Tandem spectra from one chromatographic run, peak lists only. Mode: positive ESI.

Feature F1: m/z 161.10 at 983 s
(79.0556 37)
(81.0692 12)
(84.9581 38)
(89.0399 26)
(91.0542 27)
(105.0690 14)
(115.0519 15)
(119.0822 75)
(133.0679 95)
(145.0729 17)
(146.0823 100)

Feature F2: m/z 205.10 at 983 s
(67.0520 16)
(93.0684 25)
(107.0866 27)
(121.1009 22)
(123.0723 7)
(145.1069 8)
(149.0208 100)

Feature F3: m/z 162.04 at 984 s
(57.9336 20)
(58.9378 6)
(70.0646 27)
(73.0279 100)
(98.9615 7)
(106.0679 7)
(116.0680 58)
(131.0710 17)
(134.0643 11)
(146.0939 15)

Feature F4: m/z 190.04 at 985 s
(55.0173 100)

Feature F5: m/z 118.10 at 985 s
(55.9320 4)
(58.0644 100)
(58.8917 11)
(59.0713 24)
(59.9297 28)
(61.9294 14)
(71.9269 8)
(72.0791 4)
(72.9350 10)
(76.9345 17)
(89.9352 5)

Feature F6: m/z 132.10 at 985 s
(55.9327 13)
(61.9268 7)
(62.9277 100)
(72.9383 8)
(83.9258 8)
(90.9023 46)
(103.9557 23)

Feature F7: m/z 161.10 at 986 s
(103.0513 16)
(117.0641 28)
(128.0596 30)
(133.0717 100)
(146.0824 38)

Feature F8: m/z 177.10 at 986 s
(57.9321 12)
(79.0524 10)
(91.0534 5)
(94.8995 86)
(105.0715 6)
(121.0283 24)
(135.9180 13)
(135.9257 44)
(135.9355 25)
(149.0206 100)
(159.1110 27)

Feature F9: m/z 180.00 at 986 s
(180.0754 67)
(180.0924 67)
(180.1426 100)

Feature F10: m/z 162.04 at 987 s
(57.9316 6)
(58.9427 15)
(70.0652 6)
(73.0275 100)
(98.9569 16)
(116.0657 32)
(116.0743 27)
(131.0720 13)
(144.0620 7)
(146.0946 3)

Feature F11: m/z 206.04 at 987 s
(206.1952 100)

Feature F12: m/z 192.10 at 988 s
(73.0262 100)
(77.0357 77)

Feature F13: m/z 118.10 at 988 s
(55.9337 6)
(57.9328 4)
(58.0648 100)
(58.9411 5)
(59.0728 38)
(59.9289 21)
(61.9264 4)
(71.9317 4)
(72.9364 11)
(76.9338 20)

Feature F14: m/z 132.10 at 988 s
(55.9340 16)
(61.9262 5)
(61.9314 7)
(62.9280 100)
(63.9273 10)
(86.0904 6)
(89.9331 20)
(90.9014 35)
(102.9542 9)
(103.9562 56)

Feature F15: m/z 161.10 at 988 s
(67.0542 19)
(77.0338 100)
(105.0711 47)
(133.0995 26)

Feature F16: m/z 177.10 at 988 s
(57.9340 5)
(59.9272 8)
(77.0376 6)
(79.0565 6)
(91.0519 20)
(93.0648 10)
(94.8996 42)
(98.9632 10)
(115.9628 8)
(121.0316 8)
(131.0881 6)
(134.0596 8)
(135.9245 100)
(149.0233 52)

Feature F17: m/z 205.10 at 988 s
(79.0527 19)
(81.0648 100)
(121.1054 12)
(149.0213 52)
(149.1292 52)

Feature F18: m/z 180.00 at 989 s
(77.0384 100)

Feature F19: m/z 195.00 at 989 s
(55.0527 6)
(65.0335 4)
(65.0415 4)
(67.0564 5)
(77.0377 50)
(79.0527 8)
(83.0838 4)
(89.0624 4)
(93.0314 20)
(93.0687 9)
(95.0475 74)
(107.0430 7)
(121.0280 92)
(123.0787 11)
(139.0375 5)
(149.0568 13)
(149.0626 20)
(163.0720 4)
(163.0831 14)
(167.0692 100)

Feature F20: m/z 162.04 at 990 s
(57.9404 13)
(70.0640 17)
(73.0293 100)
(98.9640 12)
(99.9696 9)
(116.0692 84)
(144.0405 14)
(144.0681 14)
(146.0932 39)

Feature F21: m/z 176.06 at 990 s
(160.1140 100)

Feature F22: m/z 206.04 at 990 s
(72.9598 53)
(118.0689 90)
(124.0934 46)
(146.9743 100)

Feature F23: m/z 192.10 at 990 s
(133.0675 100)

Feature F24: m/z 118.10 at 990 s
(58.0652 100)
(59.0733 31)
(59.9304 19)
(61.9280 17)
(72.9375 9)
(72.9453 5)
(76.9329 14)
(89.9430 7)

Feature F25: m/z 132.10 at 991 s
(61.9283 14)
(62.9283 100)
(63.9289 6)
(90.9030 27)
(102.9540 10)
(103.9556 56)

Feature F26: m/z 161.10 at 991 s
(59.0480 11)
(67.0576 24)
(91.0519 28)
(105.0680 44)
(119.0834 63)
(133.0691 100)
(143.0833 69)
(146.0883 52)

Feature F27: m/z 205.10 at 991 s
(91.0522 22)
(123.0782 100)
(145.0962 54)
(149.0239 83)
(149.0970 55)

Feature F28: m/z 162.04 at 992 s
(57.9348 6)
(70.0665 20)
(72.0458 4)
(73.0290 100)
(98.9617 10)
(116.0698 58)
(146.0947 12)

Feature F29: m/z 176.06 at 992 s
(176.1403 100)

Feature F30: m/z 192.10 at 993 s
(92.0557 37)
(172.0824 100)

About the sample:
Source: Mus musculus
Instrument: ABI Sciex 5600 TripleTOF
Material: serum
Treatment: none (chow diet)
Genotype: wild type
This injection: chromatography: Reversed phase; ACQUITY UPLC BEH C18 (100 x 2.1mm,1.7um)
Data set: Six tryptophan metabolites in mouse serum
